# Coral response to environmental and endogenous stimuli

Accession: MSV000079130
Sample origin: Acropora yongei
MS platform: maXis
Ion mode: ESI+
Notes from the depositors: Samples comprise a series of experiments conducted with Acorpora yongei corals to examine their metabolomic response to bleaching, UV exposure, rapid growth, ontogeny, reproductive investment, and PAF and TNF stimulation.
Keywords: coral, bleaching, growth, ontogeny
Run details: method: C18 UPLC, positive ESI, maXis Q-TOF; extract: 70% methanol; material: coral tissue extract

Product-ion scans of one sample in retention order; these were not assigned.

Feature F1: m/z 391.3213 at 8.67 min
mass/charge	Height
97.1015	0.125
105.0719	0.121
111.0792	0.107
113.0977	0.127
121.0597	0.101
121.1020	0.187
123.0801	0.853
123.1182	0.107
124.0808	0.297
125.0980	0.101
135.0764	0.120
135.1162	0.187
136.1240	0.121
137.0949	0.228
138.0627	0.111
147.1174	0.154
150.1021	0.103
151.1157	0.132
157.1215	0.112
160.1205	0.125
163.1491	0.116
165.1293	0.353
177.1595	0.172
179.1426	1.000
180.1481	0.123
193.1550	0.100
195.1715	0.100
257.2245	0.125
259.2008	0.125
318.3016	0.112
323.2535	0.129
332.2922	0.103
333.1837	0.121
335.2586	0.529
359.2967	0.165
361.2866	0.121

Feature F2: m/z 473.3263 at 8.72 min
mass/charge	Height
171.1074	0.088
183.9660	0.066
184.8849	0.056
189.1277	0.049
200.9496	0.150
211.9982	0.076
222.0388	0.035
252.0514	0.058
270.2286	0.055
338.8637	0.037
340.2425	0.044
341.2344	0.056
353.2569	0.068
387.2863	0.085
388.3502	0.085
394.6544	0.031
409.2645	0.147
409.2723	0.064
410.2762	0.065
411.2882	0.064
413.2929	0.045
415.2048	0.076
426.2711	0.052
441.2942	0.429
442.2980	0.073
443.3133	0.210
444.3070	0.065
447.7322	0.035
455.2805	0.059
459.2808	0.065
467.1877	0.052
471.3608	0.068
473.3211	1.000

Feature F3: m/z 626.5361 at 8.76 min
mass/charge	Height
144.0997	0.136
158.9657	0.152
163.1471	0.223
175.1138	0.133
181.0144	0.122
185.1884	0.098
189.1334	0.157
200.9469	0.285
208.1249	0.128
211.1533	0.125
216.9299	0.157
225.1758	0.138
226.9570	0.192
241.1455	0.122
267.2679	0.181
281.0193	0.146
283.1870	0.192
284.1943	0.120
306.2038	0.098
311.2158	0.303
315.1519	0.109
322.1860	0.117
336.9337	0.136
341.3415	0.144
342.2724	0.117
354.8976	0.114
381.2030	0.114
440.8033	0.125
541.3363	0.104
550.5665	0.112
561.2318	0.122
567.3112	0.136
624.3467	0.106
624.5225	0.189
624.5636	0.141
626.5331	1.000

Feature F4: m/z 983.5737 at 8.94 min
mass/charge	Height
119.0842	0.171
158.9582	0.129
173.1312	0.101
174.9612	0.135
226.9520	0.236
243.9381	0.112
265.9540	0.110
277.2158	0.098
335.2654	0.115
339.2088	0.115
365.1534	0.101
403.2770	0.121
439.3506	0.141
465.2034	0.303
466.9090	0.098
469.9327	0.107
472.8969	0.126
560.8267	0.121
567.1171	0.118
595.7880	0.098
619.3922	0.104
623.3559	0.138
653.4078	0.132
709.8322	0.093
763.4649	0.129
789.4948	0.138
791.4475	0.174
808.4007	0.124
811.4705	0.118
833.7306	0.093
845.8300	0.104
848.5721	0.138
849.3933	0.104
850.6060	0.110
857.4688	0.098
983.5704	1.000

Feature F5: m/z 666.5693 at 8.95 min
mass/charge	Height
109.0999	0.069
121.1037	0.075
171.0609	0.092
183.1790	0.083
184.0744	0.063
192.9127	0.075
195.0998	0.063
195.1764	0.063
200.9534	0.075
205.1925	0.088
213.1870	0.072
215.1922	0.085
249.1817	0.081
270.9723	0.066
293.2766	0.067
297.2044	0.335
325.2440	0.100
328.8972	0.077
339.1355	0.063
357.2862	0.069
382.2958	0.074
436.2983	0.086
445.3696	0.088
460.2033	0.074
462.3105	0.072
465.2162	0.066
519.4525	0.066
520.4481	0.074
546.3861	0.069
604.4689	0.097
605.3127	0.089
605.4663	0.135
606.4805	0.092
645.7640	0.119
662.6735	0.085
666.5663	1.000

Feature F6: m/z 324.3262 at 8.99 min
mass/charge	Height
93.0690	0.173
110.0954	0.128
111.1189	0.231
153.1282	0.151
179.1418	0.163
208.2018	0.151
246.9084	0.154
277.1751	0.122
282.2776	0.096
285.2747	0.160
306.3073	0.163
310.1472	0.122
324.3245	1.000

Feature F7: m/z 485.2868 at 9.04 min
mass/charge	Height
158.9729	0.042
172.9502	0.055
179.0621	0.046
199.2155	0.039
214.9612	0.051
219.0979	0.053
226.9498	0.065
334.8130	0.043
337.1111	0.051
357.1312	0.031
363.2943	0.040
385.0939	0.037
385.2228	0.077
385.2670	0.479
386.2729	0.202
387.2807	0.085
397.2164	0.031
404.8002	0.048
407.8048	0.034
417.2150	0.033
417.2964	1.000
417.3973	0.046
417.4908	0.043
418.2945	0.364
418.6505	0.033
419.1801	0.021
419.3032	0.092
423.2604	0.048
425.9177	0.040
443.3759	0.034
451.2425	0.045
457.2400	0.046
482.3118	0.048
482.3555	0.030
483.3155	0.062
483.3482	0.049

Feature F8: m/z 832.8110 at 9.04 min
mass/charge	Height
184.0707	0.113
216.9252	0.029
216.9528	0.028
218.9218	0.030
226.9528	0.027
232.9096	0.033
300.9467	0.023
386.1608	0.021
417.2950	0.059
418.2941	0.028
437.7951	0.030
438.5021	1.000
438.6575	0.026
439.2412	0.021
439.5055	0.260
440.1760	0.026
440.5010	0.110
442.0778	0.021
442.1364	0.025
491.2426	0.023
493.3355	0.021
503.7913	0.026
556.8642	0.025
557.8555	0.023
599.8692	0.022
602.4896	0.023
640.5239	0.023
650.4744	0.033
651.5001	0.024
738.2050	0.029
781.6060	0.030
828.5881	0.028
829.4304	0.023
829.5010	0.021
830.0290	0.029
830.6115	0.026

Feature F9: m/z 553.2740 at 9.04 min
mass/charge	Height
127.1270	0.066
155.0826	0.036
158.9620	0.057
193.8422	0.060
194.9410	0.029
214.0081	0.084
222.1248	0.064
270.2874	0.064
279.1204	0.046
279.9190	0.060
309.2825	0.084
325.1213	0.071
338.1533	0.042
373.0325	0.052
385.2811	0.092
386.2661	0.112
417.2962	1.000
418.2981	0.184
418.8379	0.035
419.3084	0.054
472.9737	0.060
492.2355	0.045
492.2664	0.022
500.4111	0.038
550.6216	0.078
551.3197	0.050
551.6326	0.053

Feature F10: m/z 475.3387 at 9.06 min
mass/charge	Height
107.9635	0.110
111.1127	0.163
145.1022	0.156
149.0191	0.150
186.1345	0.135
188.1054	0.123
200.9501	0.341
223.1552	0.110
253.1393	0.123
307.1652	0.163
320.3269	0.135
325.1931	0.169
333.2744	0.110
339.1641	0.199
350.2372	0.138
354.8295	0.123
359.2178	0.144
387.3428	0.110
389.3115	0.107
408.1907	0.141
411.2829	0.138
412.2866	0.114
413.3009	0.144
417.2934	0.227
441.3793	0.117
443.3183	0.562
444.2951	0.144
444.3274	0.298
445.3293	0.316
446.3183	0.107
458.3846	0.126
472.3896	0.138
473.3477	0.175
473.3913	0.160
473.4803	0.107
475.3392	1.000

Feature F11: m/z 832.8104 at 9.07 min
mass/charge	Height
184.0729	0.242
200.9512	0.081
201.1273	0.089
226.9408	0.085
243.9407	0.074
269.9473	0.060
316.9381	0.093
336.9354	0.071
347.8873	0.082
362.9279	0.069
417.3004	0.129
417.3323	0.063
418.2882	0.082
426.8588	0.082
437.3413	0.082
438.5032	1.000
439.5100	0.301
440.2293	0.077
440.4992	0.138
489.1320	0.079
546.8502	0.064
557.8790	0.074
604.8561	0.082
608.9057	0.072
628.8621	0.076
629.4062	0.063
648.8309	0.055
686.3902	0.089
746.5283	0.077
767.4827	0.076
771.4795	0.069
775.5089	0.063
804.5235	0.060
804.5615	0.092
816.5870	0.072
830.5541	0.081

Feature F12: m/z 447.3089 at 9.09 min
mass/charge	Height
141.0932	0.155
158.9603	0.148
163.1069	0.141
167.0163	0.134
174.9554	0.112
175.1450	0.109
179.0620	0.095
191.1802	0.136
197.1533	0.146
201.0876	0.126
216.1138	0.112
229.1219	0.243
245.1076	0.121
272.1865	0.167
277.2249	0.112
285.1774	0.148
290.1764	0.119
322.1460	0.117
328.2433	0.112
357.2031	0.240
358.2122	0.095
361.2650	0.265
362.2717	0.095
362.3361	0.163
379.9985	0.141
381.2876	0.095
383.2553	0.102
384.1530	0.129
384.2629	0.136
386.2684	0.194
400.2514	0.430
415.2801	1.000
416.2958	0.131
416.3406	0.146
417.3001	0.306
447.3062	0.595

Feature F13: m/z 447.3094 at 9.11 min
mass/charge	Height
107.9666	0.162
157.0365	0.120
158.9642	0.137
163.1094	0.120
174.9526	0.110
181.1290	0.145
205.0436	0.117
229.1167	0.117
243.1577	0.112
244.1331	0.110
245.1167	0.117
253.0883	0.095
258.1505	0.140
285.1738	0.112
305.1382	0.102
350.1697	0.132
357.2014	0.650
358.2104	0.185
361.2750	0.218
371.2238	0.132
382.3139	0.105
383.1354	0.112
383.2600	0.223
385.2301	0.095
385.2675	0.300
386.2659	0.112
400.2607	0.343
401.2650	0.218
415.2838	0.915
416.2886	0.278
417.2986	0.560
418.2897	0.218
418.7066	0.142
445.2504	0.095
445.3092	0.110
447.3096	1.000

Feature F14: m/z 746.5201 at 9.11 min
mass/charge	Height
145.1044	0.048
158.9601	0.057
171.1175	0.064
184.0739	0.071
185.0792	0.045
200.9514	0.053
216.9231	0.061
226.9535	0.062
268.9440	0.046
285.2847	0.053
320.9395	0.045
322.2243	0.044
322.8795	0.035
330.9492	0.053
336.9284	0.047
337.9186	0.039
347.2932	0.034
378.2506	0.042
404.9189	0.059
416.7952	0.048
417.2829	0.068
418.3202	0.044
418.8658	0.053
425.2971	0.056
428.1749	0.039
462.3088	0.036
473.3020	0.074
664.7733	0.047
675.5406	0.036
681.4917	0.036
687.4637	0.033
698.4717	0.039
703.4443	0.041
712.4725	0.040
721.3670	0.039
746.5157	1.000

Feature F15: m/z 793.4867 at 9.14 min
mass/charge	Height
91.0583	0.097
107.0843	0.089
129.0685	0.097
131.0817	0.145
133.0692	0.098
133.1014	0.100
147.0503	0.087
149.1269	0.087
153.0889	0.086
155.0685	0.115
161.1355	0.156
183.1219	0.083
184.0724	0.936
201.1626	0.103
214.1622	0.087
223.1507	0.083
239.1847	0.100
241.1727	0.092
267.2062	0.084
268.2134	0.089
316.2013	0.081
331.2254	0.404
332.2319	0.100
359.2595	0.140
373.2435	0.087
384.2270	0.081
420.7825	0.086
426.3034	0.092
429.2527	0.117
494.2947	0.097
543.2999	0.083
589.8600	0.083
633.4470	0.136
730.4848	0.098
790.5699	0.115
793.4839	1.000

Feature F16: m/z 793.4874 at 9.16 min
mass/charge	Height
117.0704	0.117
123.1158	0.117
131.0888	0.133
161.1332	0.115
184.0734	1.000
185.0826	0.121
187.1129	0.143
199.1257	0.117
201.1671	0.129
229.1987	0.125
235.1352	0.111
237.1631	0.113
285.2249	0.111
299.0063	0.117
331.2315	0.373
333.2528	0.135
348.2106	0.109
359.2553	0.256
361.2880	0.129
369.4284	0.125
438.4828	0.177
491.2639	0.177
492.2683	0.200
494.2891	0.107
520.3320	0.113
527.1729	0.119
535.3653	0.125
590.8475	0.105
633.4312	0.179
660.4408	0.111
709.4653	0.111
779.4826	0.107
789.5184	0.105
790.5583	0.234
791.5863	0.208
793.4834	0.740

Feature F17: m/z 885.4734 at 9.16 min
mass/charge	Height
158.9651	0.166
163.1123	0.226
173.1257	0.153
249.1562	0.124
294.9525	0.140
301.0781	0.137
326.9038	0.134
336.9286	0.172
362.9126	0.156
422.9455	0.134
439.4835	0.140
451.3697	0.137
464.5161	0.166
469.3756	0.134
484.9862	0.137
515.2330	0.137
543.3054	0.169
584.2834	0.124
599.7722	0.137
622.9078	0.134
634.5196	0.124
638.9035	0.127
650.3378	0.198
716.4743	0.143
746.5287	0.146
747.5078	0.127
787.8225	0.124
805.5841	0.175
817.3759	0.166
817.4831	0.666
818.4833	1.000
818.6205	0.166
819.4819	0.328
820.5538	0.134
860.8041	0.150
881.6333	0.124

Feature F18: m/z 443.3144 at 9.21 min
mass/charge	Height
140.9847	0.097
181.0839	0.123
184.0768	0.056
184.8905	0.116
185.0826	0.082
222.0746	0.056
238.9561	0.047
261.2267	0.075
287.1540	0.062
289.2115	0.082
310.2881	0.090
346.3008	0.056
373.2673	0.062
378.1276	0.101
389.3125	0.254
392.8578	0.064
400.2647	0.036
402.3298	0.078
406.7729	0.037
407.7971	0.030
411.2851	1.000
411.3535	0.120
412.2901	0.140
412.3470	0.037
412.8240	0.030
413.1718	0.032
413.2998	0.222
414.3106	0.075
414.3458	0.097
424.5023	0.062
440.5085	0.224
441.3421	0.071
441.5093	0.093
443.3141	0.710

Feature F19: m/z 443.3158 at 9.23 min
mass/charge	Height
107.0824	0.019
109.0624	0.019
109.1018	0.016
136.0869	0.022
147.1134	0.031
161.9604	0.019
165.0702	0.020
179.1406	0.027
191.1118	0.020
205.1524	0.016
215.1861	0.021
223.9291	0.018
229.1620	0.027
237.1537	0.023
299.2301	0.022
315.2330	0.020
319.1673	0.023
371.3014	0.018
379.2547	0.029
383.2883	0.017
389.3008	0.101
390.3068	0.024
405.2372	0.021
410.9742	0.020
411.2874	1.000
412.2898	0.242
412.3996	0.020
413.3008	0.082
414.0097	0.017
414.3033	0.043
414.9965	0.018
415.3065	0.020
440.5128	0.028
441.1708	0.020
441.5142	0.020
443.3143	0.392

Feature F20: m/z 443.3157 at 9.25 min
mass/charge	Height
95.0901	0.030
156.9992	0.030
179.1526	0.025
181.0783	0.022
184.0766	0.029
203.1758	0.023
203.9055	0.021
216.1796	0.024
235.1625	0.026
243.0150	0.039
293.1742	0.040
310.1580	0.027
315.0948	0.018
319.3020	0.018
326.2094	0.037
335.1188	0.026
357.1649	0.029
357.2815	0.031
389.3026	0.110
390.3060	0.051
390.4116	0.018
391.3087	0.023
408.0739	0.023
411.2865	1.000
411.8536	0.019
412.2884	0.411
412.4463	0.019
413.2979	0.154
414.3001	0.076
415.3066	0.022
415.9063	0.020
417.2589	0.026
441.2579	0.025
441.3332	0.022
441.5046	0.030
443.3120	0.702

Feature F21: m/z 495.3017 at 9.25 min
mass/charge	Height
155.0057	0.052
158.9629	0.112
197.0807	0.065
202.9206	0.053
208.8888	0.031
211.1644	0.047
222.1099	0.064
231.1361	0.046
242.8416	0.052
269.7576	0.057
279.2733	0.065
288.9235	0.058
297.1403	0.057
318.8150	0.024
326.2310	0.070
334.8092	0.020
357.1349	0.058
385.1992	0.026
385.2461	0.026
393.2914	0.040
424.0754	0.050
426.8422	0.055
431.1413	0.051
456.3636	0.074
473.2722	0.027
475.3440	0.039
487.7244	0.022
491.6924	0.020
492.3236	0.042
493.2602	0.052
493.2893	0.058
495.2984	1.000

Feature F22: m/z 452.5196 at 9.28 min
mass/charge	Height
134.1070	0.013
173.0762	0.028
181.0841	0.026
182.8963	0.019
199.1260	0.023
214.2565	0.063
215.2593	0.030
227.2531	0.027
228.2659	0.027
237.1478	0.023
242.2873	0.020
247.0782	0.023
256.2937	0.056
257.3064	0.024
270.3207	0.031
283.1217	0.043
293.0386	0.026
300.9196	0.013
301.1510	0.015
311.0145	0.015
342.1031	0.021
371.9002	0.018
382.0078	0.016
385.1728	0.015
389.7247	0.028
393.3002	0.023
395.2958	0.021
413.2605	0.027
445.8442	0.024
449.7059	0.018
450.0732	0.030
450.2294	0.021
452.5192	1.000

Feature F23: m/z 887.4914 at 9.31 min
mass/charge	Height
200.9611	0.132
211.0549	0.135
226.9561	0.125
259.9161	0.167
299.0650	0.142
327.9448	0.117
336.9215	0.125
362.9318	0.117
403.1368	0.150
412.8363	0.130
417.3003	0.132
420.2529	0.115
479.2143	0.112
482.8676	0.120
518.4230	0.117
537.3198	0.112
540.9102	0.130
545.1583	0.120
583.2758	0.115
615.8186	0.145
661.7977	0.130
745.4639	0.147
748.5098	0.214
801.5848	0.130
816.6086	0.140
817.4503	0.115
817.5812	0.145
819.4995	1.000
820.5110	0.616
821.5059	0.304
824.5782	0.105
825.4528	0.135
828.9272	0.142
842.4976	0.232
866.6124	0.105
885.5204	0.105

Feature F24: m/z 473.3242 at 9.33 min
mass/charge	Height
129.9858	0.155
136.1053	0.137
171.0031	0.104
171.1177	0.131
184.8820	0.107
200.9488	0.482
212.1111	0.098
216.1180	0.179
222.0801	0.113
230.1266	0.119
285.1851	0.125
291.2215	0.149
310.8593	0.092
334.3104	0.089
383.2154	0.322
384.2232	0.098
387.2877	0.146
387.3229	0.086
391.0763	0.098
398.1805	0.158
398.2401	0.113
409.2686	0.268
411.2842	0.122
413.2561	0.149
413.2885	0.095
419.3020	0.104
426.2707	0.104
426.3364	0.140
427.2738	0.182
438.8948	0.083
441.2931	1.000
441.5379	0.146
442.2970	0.423
443.3136	0.179
471.3261	0.173
473.3242	0.318

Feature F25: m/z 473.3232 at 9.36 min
mass/charge	Height
136.0010	0.345
145.9546	0.222
177.1394	0.257
179.1395	0.234
198.0825	0.287
200.9540	0.591
210.9941	0.246
211.0866	0.304
216.1126	0.281
216.9237	0.351
221.0763	0.234
225.1696	0.304
233.0648	0.193
245.1391	0.392
255.1133	0.269
259.0569	0.298
275.1253	0.257
285.1745	0.287
293.2189	0.368
361.1974	0.240
383.2227	0.310
384.2161	0.257
385.2740	0.275
411.2970	0.205
413.2649	0.222
417.2677	0.193
423.1872	0.216
425.1955	0.199
425.3392	0.216
426.2677	0.257
441.2998	0.474
442.2992	0.415
443.3137	0.234
468.5526	0.211
470.3912	0.292
471.3283	1.000

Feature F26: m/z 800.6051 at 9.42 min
mass/charge	Height
104.1113	0.016
132.1018	0.014
184.0734	0.026
200.9572	0.014
207.1849	0.014
221.1275	0.011
226.9508	0.022
236.9770	0.015
353.1053	0.015
390.2643	0.013
393.3606	0.013
394.8811	0.012
404.2859	0.023
406.8510	0.011
416.8873	0.013
427.2928	0.013
436.2580	0.014
440.2325	0.015
440.5249	0.016
472.8951	0.014
531.7866	0.014
533.2654	0.012
556.8671	0.011
573.5588	0.014
621.5157	0.012
629.4843	0.015
703.4859	0.011
715.9343	0.013
718.7700	0.013
737.4952	0.012
743.4685	0.011
748.2187	0.013
796.6357	0.017
798.1489	0.015
798.5911	0.015
800.6067	1.000

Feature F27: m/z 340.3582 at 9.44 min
mass/charge	Height
114.0888	0.042
114.1292	0.049
128.1124	0.037
129.0942	0.032
135.0124	0.038
145.1030	0.046
151.1336	0.058
191.1016	0.042
210.8621	0.035
264.1502	0.051
268.3000	0.047
270.3086	0.039
274.0713	0.030
278.1718	0.046
298.3070	0.076
298.3405	0.031
300.3169	0.042
337.8587	0.015
340.3583	1.000

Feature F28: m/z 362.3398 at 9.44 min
mass/charge	Height
109.0676	0.638
117.0907	0.371
121.1041	0.526
123.0788	0.388
141.1201	0.500
148.1199	0.371
149.0952	0.440
150.1298	0.414
158.9672	0.707
159.9690	0.354
179.1427	0.457
182.8889	0.379
205.1590	1.000
226.9537	0.483
230.0647	0.414
231.1799	0.397
232.0794	0.457
289.2568	0.492
308.2316	0.285
333.1527	0.414
334.2361	0.276
357.9196	0.285

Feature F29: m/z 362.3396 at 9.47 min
mass/charge	Height
97.0622	0.323
104.9693	0.605
122.9744	0.497
133.0969	0.371
137.0939	0.365
144.0397	0.252
149.0385	0.258
159.9656	0.317
161.1331	0.258
179.1410	1.000
179.1873	0.180
180.8775	0.132
203.0454	0.192
247.1308	0.192
275.2108	0.264
289.2112	0.282
289.2484	0.264
303.1671	0.282
307.0988	0.228
307.2236	0.276
344.2222	0.192
349.1579	0.108
360.1764	0.240
360.2180	0.401

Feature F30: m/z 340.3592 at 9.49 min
mass/charge	Height
111.1187	0.111
116.1055	0.097
156.1323	0.070
163.1701	0.163
169.0979	0.066
172.0714	0.085
298.1524	0.085
336.3250	0.113
338.1669	0.038
338.3351	0.169
340.3578	1.000

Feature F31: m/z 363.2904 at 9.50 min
mass/charge	Height
91.9796	0.081
99.0801	0.090
102.9523	0.129
105.0695	0.077
107.0841	0.147
109.0633	0.111
109.0995	0.081
111.0830	0.082
121.1017	0.081
123.0801	0.184
135.0776	0.122
137.1285	0.076
149.0930	0.073
149.1342	0.091
151.1143	0.078
158.9643	0.118
159.1205	0.074
163.1107	0.074
175.1472	0.076
177.1246	0.188
179.1422	1.000
180.1463	0.259
191.1413	0.090
191.1826	0.076
193.1606	0.183
220.2240	0.115
239.1952	0.086
263.2076	0.079
289.2523	0.076
304.1339	0.079
307.2167	0.124
321.2636	0.079
330.2901	0.091
331.2664	0.108
345.3077	0.082
363.2919	0.149

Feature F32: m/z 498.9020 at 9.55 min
mass/charge	Height
90.9768	0.147
109.1039	0.171
129.9860	0.156
144.9297	0.115
150.1290	0.153
158.9627	1.000
159.0282	0.071
161.0195	0.156
161.0498	0.115
198.1272	0.165
205.1523	0.103
226.9514	0.285
228.1296	0.050
228.9600	0.112
249.1122	0.129
250.8743	0.138
270.9751	0.124
293.2801	0.144
300.9054	0.118
323.1616	0.159
337.8058	0.118
358.9502	0.106
361.2652	0.168
364.2141	0.100
451.2228	0.124
453.2107	0.177
453.2954	0.082
456.2960	0.126
478.3604	0.053
496.1422	0.132
496.8428	0.065

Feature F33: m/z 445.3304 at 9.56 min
mass/charge	Height
121.1016	0.055
128.9504	0.075
150.1269	0.068
158.9608	0.115
175.9471	0.044
176.0395	0.069
179.8410	0.063
209.0793	0.069
226.9476	0.052
243.9413	0.075
253.1368	0.080
287.0095	0.060
295.1719	0.050
331.2909	0.077
333.2716	0.075
343.2232	0.052
352.7342	0.078
353.0033	0.049
359.2602	0.056
388.8375	0.082
389.3007	0.059
391.3259	0.131
402.2986	0.052
413.3023	1.000
414.3100	0.138
415.2503	0.035
415.2917	0.063
415.3331	0.080
416.2972	0.031
429.3345	0.044
433.2236	0.068
436.9055	0.027
438.9462	0.024
443.2890	0.034
443.3379	0.059
445.3270	0.792

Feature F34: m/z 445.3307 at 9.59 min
mass/charge	Height
107.9676	0.099
111.1152	0.064
119.0844	0.021
158.9609	0.044
174.9482	0.046
179.1424	0.067
183.0230	0.056
193.1203	0.059
226.9445	0.065
291.2328	0.044
317.1482	0.056
354.1787	0.079
390.9086	0.058
391.3209	0.124
392.3189	0.078
408.4454	0.032
409.1697	0.040
413.3034	1.000
414.0754	0.042
414.2495	0.026
414.3070	0.121
415.3071	0.177
415.7658	0.029
416.1798	0.022
416.3260	0.033
417.8461	0.047
439.6891	0.027
441.4644	0.027
443.1679	0.044
443.2927	0.054
443.3320	0.040
445.3286	0.599

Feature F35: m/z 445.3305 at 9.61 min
mass/charge	Height
107.9700	0.105
121.0972	0.038
127.0581	0.068
147.0774	0.070
158.9653	0.095
217.1909	0.046
232.0636	0.048
233.1107	0.059
242.9260	0.072
246.1813	0.084
253.1400	0.075
278.9283	0.083
315.9193	0.057
329.1608	0.038
345.1912	0.032
359.2942	0.129
391.3218	0.100
391.9242	0.025
392.3229	0.079
410.0313	0.043
413.3012	0.601
413.8200	0.035
413.8524	0.046
413.8848	0.030
414.3101	0.215
414.9665	0.040
415.3113	0.226
416.3217	0.089
417.2683	0.089
417.3618	0.060
427.8925	0.057
439.7096	0.057
443.2220	0.067
443.3182	0.134
443.3648	0.078
445.3293	1.000

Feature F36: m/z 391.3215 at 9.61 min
mass/charge	Height
95.0477	0.181
95.0884	0.175
105.0698	0.217
107.9679	0.184
109.1025	0.178
111.0817	0.210
119.0864	0.188
120.0875	0.165
121.0972	0.188
123.0804	0.825
124.1184	0.188
133.1001	0.356
135.1184	0.194
137.0970	0.191
137.1329	0.188
138.1004	0.204
145.1002	0.188
149.0259	0.359
160.1246	0.191
161.1304	0.175
162.0975	0.175
163.1151	0.172
165.1318	0.197
179.1417	1.000
193.1566	0.178
199.1542	0.227
289.2787	0.178
303.2314	0.201
317.2791	0.204
333.2327	0.191
335.2552	0.803
336.2527	0.372
341.2867	0.217
349.2791	0.184
359.2952	0.430
391.3204	0.508

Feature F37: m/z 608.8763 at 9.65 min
mass/charge	Height
90.9752	0.121
129.9841	0.125
134.9960	0.063
150.1319	0.123
158.9634	0.117
184.0723	0.111
184.8882	0.119
197.9737	0.190
200.9507	1.000
218.9662	0.077
226.9535	0.101
239.2368	0.130
242.9479	0.121
243.9447	0.111
260.2344	0.085
265.9673	0.095
266.9972	0.095
268.9388	0.158
275.1986	0.071
282.0349	0.073
283.2226	0.113
301.1342	0.103
311.9316	0.073
320.8627	0.075
327.9130	0.081
334.2027	0.081
334.3191	0.085
336.9361	0.095
371.1796	0.075
378.9146	0.081
446.0214	0.081
545.5033	0.093
573.4958	0.069
605.4050	0.117
606.4451	0.081
607.3374	0.081

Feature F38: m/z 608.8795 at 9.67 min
mass/charge	Height
135.0007	0.140
158.9670	0.250
177.0261	0.137
200.9540	1.000
201.9616	0.082
219.0988	0.099
226.9535	0.181
227.0346	0.113
230.9375	0.082
242.9574	0.087
255.9281	0.104
264.9364	0.157
268.9488	0.214
270.8680	0.087
286.9189	0.125
310.9379	0.145
320.8665	0.087
330.2165	0.101
334.2538	0.135
350.2089	0.089
362.2810	0.094
362.8532	0.142
367.2182	0.104
395.2729	0.147
404.9180	0.089
407.4328	0.133
427.1689	0.108
478.7278	0.087
512.2891	0.106
515.5239	0.094
527.3940	0.099
534.5202	0.089
539.4316	0.113
593.2658	0.104
606.3327	0.113
606.4210	0.096

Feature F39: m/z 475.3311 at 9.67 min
mass/charge	Height
106.9613	0.091
118.9715	0.162
133.9806	0.140
135.0076	0.186
136.9966	0.052
173.0111	0.107
200.9509	0.238
203.0632	0.162
224.9345	0.156
226.9477	0.134
229.1205	0.079
242.9388	0.098
243.1311	0.162
272.9189	0.137
277.1799	0.098
305.2441	0.128
329.1685	0.125
330.1803	0.128
351.2039	0.094
359.2079	0.134
373.1609	0.076
385.1970	0.058
385.2343	0.091
385.4314	0.076
401.3138	0.116
417.2283	0.128
428.2834	0.329
429.2198	0.067
429.2940	0.137
443.3171	0.235
445.3336	0.116
446.3312	0.171
456.2211	0.104
472.3656	0.137
473.2397	0.061
475.3245	1.000

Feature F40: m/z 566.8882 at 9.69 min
mass/charge	Height
158.9646	0.331
160.9617	0.100
161.1461	0.058
226.9519	1.000
227.9605	0.116
231.1034	0.056
262.7990	0.060
262.9248	0.140
279.1676	0.070
279.9828	0.036
294.8744	0.094
294.9393	0.100
296.9524	0.158
309.2516	0.094
312.3145	0.090
313.1098	0.038
362.9435	0.070
368.8133	0.064
380.8574	0.072
386.2751	0.038
409.2014	0.060
434.8030	0.094
455.0860	0.080
468.5488	0.094
517.4496	0.034
523.4243	0.094
527.2761	0.114
528.2937	0.062
533.5258	0.118
546.1674	0.076
546.3768	0.076
563.4028	0.050
